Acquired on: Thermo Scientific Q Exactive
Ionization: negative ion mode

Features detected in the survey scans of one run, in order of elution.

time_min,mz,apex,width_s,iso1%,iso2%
11.60,174.030,2.0e5,17,-,-
11.60,99.926,1.3e5,36,-,-
11.60,236.105,1.2e5,21,-,-
11.60,214.833,1.1e5,13,-,-
11.60,132.900,9.8e4,27,-,-
11.60,215.997,8.1e4,15,-,-
11.60,295.125,7.2e4,11,-,-
11.60,122.025,7.1e4,31,-,-
11.60,267.090,5.8e4,16,-,-
11.60,210.015,5.6e4,28,-,-
11.60,263.083,4.8e4,17,-,-
11.60,167.071,4.8e4,10,-,-
11.60,309.171,4.7e4,17,-,-
11.60,251.067,4.1e4,8,-,-
11.60,241.217,3.8e4,91,-,-
11.63,92.928,1.2e5,19,-,-
11.63,238.067,1.1e5,14,-,-
11.63,157.098,1.1e5,14,-,-
11.63,85.029,9.9e4,37,-,-
11.63,94.925,8.0e4,16,-,-
11.63,130.134,7.7e4,58,-,-
11.63,144.066,7.0e4,21,-,-
11.63,329.152,6.3e4,10,-,-
11.63,96.977,5.9e4,28,-,-
11.63,188.905,5.9e4,31,-,-
11.63,280.078,5.3e4,16,-,-
11.63,371.111,4.7e4,11,-,-
11.63,320.028,4.4e4,11,-,-
11.63,290.037,4.3e4,16,-,-
11.63,352.213,3.9e4,14,-,-
11.65,119.947,2.7e5,21,-,-
11.65,171.066,2.1e5,13,-,-
11.65,210.931,1.7e5,23,-,-
11.65,117.035,1.2e5,13,-,-
11.65,173.056,1.1e5,7,-,-
11.65,127.076,9.4e4,16,-,-
11.65,232.979,8.1e4,28,-,-
11.65,121.944,7.7e4,24,-,-
11.65,139.043,6.7e4,11,-,-
11.65,176.027,6.5e4,13,-,-
11.65,252.978,6.1e4,28,-,-
11.65,78.919,5.1e4,43,-,-
11.65,173.957,4.7e4,28,-,-
11.65,200.023,4.4e4,30,-,-
11.65,184.109,3.9e4,7,-,-
11.67,225.015,2.8e5,24,-,-
11.67,74.024,6.3e4,19,-,-
11.67,180.030,4.7e4,39,-,-
11.67,196.025,4.6e4,27,-,-
11.70,250.981,1.4e5,30,-,-
11.72,116.033,3.8e5,10,-,-
11.72,154.947,2.4e5,28,-,-
11.72,166.014,9.8e4,43,-,-
11.72,195.906,9.8e4,24,-,-
11.72,114.056,8.8e4,23,-,-
11.72,286.912,6.6e4,19,-,-
11.72,209.934,4.7e4,23,-,-
11.72,176.983,4.5e4,14,-,-
11.72,262.028,4.2e4,16,-,-
11.72,162.960,3.9e4,14,-,-
11.75,224.056,6.8e4,9,-,-
11.75,151.948,4.3e4,20,-,-
11.75,211.882,4.1e4,16,-,-
11.77,201.049,8.5e4,20,-,-
11.77,139.999,5.0e4,10,-,-
11.77,192.911,3.9e4,17,-,-
11.80,99.006,2.9e5,33,-,-
11.80,165.019,2.4e5,14,-,-
11.80,181.009,1.5e5,19,-,-
11.80,183.004,9.6e4,48,-,-
11.82,278.000,2.7e5,30,-,-
11.82,313.931,1.1e5,16,-,-
11.84,196.994,1.5e5,30,-,-
11.84,187.097,9.3e4,12,-,-
11.84,143.991,8.5e4,22,-,-
11.84,204.970,7.7e4,17,-,-
11.84,272.883,6.7e4,14,-,-
11.84,256.996,5.8e4,13,-,-
11.84,246.981,5.7e4,22,-,-
11.84,232.925,4.6e4,17,-,-
11.84,101.981,4.4e4,17,-,-
11.87,236.953,1.8e5,30,-,-
11.87,320.048,6.6e4,12,-,-
11.89,347.141,8.6e4,9,-,-
11.89,411.135,3.9e4,10,-,-
11.92,348.140,3.1e5,10,10,-
11.94,285.001,2.2e5,7,-,-
11.94,116.972,1.7e5,26,-,-
11.94,312.989,1.2e5,17,-,-
11.94,160.089,1.1e5,23,-,-
11.94,118.969,7.6e4,26,-,-
11.94,192.958,5.7e4,17,-,-
11.96,74.999,2.1e5,4,-,-
11.96,289.050,1.0e5,14,-,-
11.96,407.136,8.0e4,6,-,-
11.96,283.141,6.2e4,16,-,-
11.96,251.048,4.0e4,11,-,-
11.99,117.038,4.4e5,4,-,-
11.99,248.196,1.4e5,7,-,-
11.99,145.030,1.1e5,11,-,-
11.99,207.058,8.2e4,11,-,-
11.99,229.009,5.9e4,33,-,-
11.99,240.155,5.5e4,16,-,-
12.01,72.993,4.1e5,8,-,-
12.01,92.062,2.9e5,7,-,-
12.01,470.228,2.9e5,17,-,-
12.01,76.039,2.0e5,6,-,-
12.01,74.003,1.7e5,6,-,-
12.01,393.142,1.5e5,17,-,-
12.01,158.939,1.3e5,18,-,-
12.01,205.051,1.3e5,21,-,-
12.01,174.037,1.2e5,11,-,-
12.01,475.133,9.2e4,8,-,-
12.01,305.023,7.4e4,17,-,-
12.01,469.225,5.6e4,7,-,-
12.01,285.148,5.3e4,20,-,-
12.01,534.222,5.2e4,8,-,-
12.01,158.033,4.9e4,15,-,-
12.01,409.103,4.3e4,15,-,-
12.01,331.097,4.3e4,8,-,-
12.01,166.051,3.8e4,23,-,-
12.03,94.039,1.8e5,6,-,-
12.03,116.032,1.5e5,10,-,-
12.03,114.934,8.1e4,37,-,-
12.03,214.833,5.1e4,7,-,-
12.06,105.003,2.2e5,17,-,-
12.06,212.835,8.0e4,10,-,-
12.06,127.040,5.5e4,7,-,-
12.06,242.052,5.3e4,14,-,-
12.08,222.944,1.8e5,24,-,-
12.08,350.155,1.3e5,18,-,-
12.08,301.152,1.1e5,14,-,-
12.08,185.106,1.1e5,6,-,-
12.08,112.040,8.3e4,68,-,-
12.08,172.142,7.9e4,11,-,-
12.08,246.065,7.8e4,14,-,-
12.08,150.056,7.4e4,25,-,-
12.08,258.073,6.5e4,10,-,-
12.08,245.053,6.1e4,18,-,-
12.08,217.030,5.8e4,15,-,-
12.08,219.945,5.1e4,24,-,-
12.08,156.078,5.0e4,7,-,-
12.08,261.083,4.8e4,18,-,-
12.10,143.023,4.0e5,41,-,-
12.10,479.259,3.5e5,29,-,-
12.10,334.127,2.4e5,25,-,-
12.10,223.155,1.9e5,14,-,-
12.10,184.151,1.9e5,11,-,-
12.10,382.145,9.2e4,15,-,-
12.10,402.161,7.5e4,17,-,-
12.10,92.044,7.1e4,19,-,-
12.10,147.048,6.9e4,18,-,-
12.10,353.149,6.8e4,18,-,-
12.10,154.123,6.6e4,10,-,-
12.10,265.002,6.3e4,28,-,-
12.10,543.192,5.0e4,10,-,-
12.10,220.154,4.1e4,17,-,-
12.13,225.054,2.7e5,24,-,-
12.13,219.046,2.0e5,26,-,-
12.13,248.197,1.6e5,18,-,-
12.13,275.108,1.4e5,21,-,-
12.13,199.055,1.3e5,15,-,-
12.13,201.071,1.3e5,28,-,-
12.13,249.069,1.3e5,18,-,-
12.13,343.065,1.2e5,19,-,-
12.13,155.027,9.8e4,12,-,-
12.13,158.082,6.8e4,129,-,-
12.15,94.039,3.9e5,8,-,-
12.15,166.996,3.5e5,11,-,-
12.15,77.015,3.1e5,13,-,-
12.15,219.010,2.7e5,14,-,-
12.15,148.996,2.2e5,10,-,-
12.15,222.943,2.2e5,10,-,-
12.15,564.233,2.2e5,24,-,-
12.15,287.090,1.4e5,18,-,-
12.15,113.024,1.3e5,21,-,-
12.15,270.092,8.4e4,10,-,-
12.15,331.182,7.9e4,18,-,-
12.15,89.991,7.7e4,8,-,-
12.15,154.001,7.6e4,7,-,-
12.15,308.128,7.2e4,15,-,-
12.15,377.079,6.8e4,14,-,-
12.15,144.111,6.4e4,11,-,-
12.17,117.033,4.4e5,19,-,-
12.17,74.003,4.3e5,11,-,-
12.17,120.057,4.2e5,21,-,-
12.17,167.134,3.5e5,10,-,-
12.17,105.072,3.1e5,10,-,-
12.17,118.000,3.1e5,15,-,-
12.17,149.112,2.4e5,10,-,-
12.17,371.386,2.1e5,10,-,-
12.17,365.147,1.8e5,19,-,-
12.17,136.102,1.1e5,12,-,-
12.17,75.063,8.4e4,14,-,-
12.17,90.046,7.8e4,11,-,-
12.20,123.092,4.1e5,12,-,-
12.20,243.091,3.6e5,17,-,-
12.20,184.153,2.3e5,15,-,-
12.20,121.033,1.9e5,27,-,-
12.20,223.157,1.9e5,22,-,-
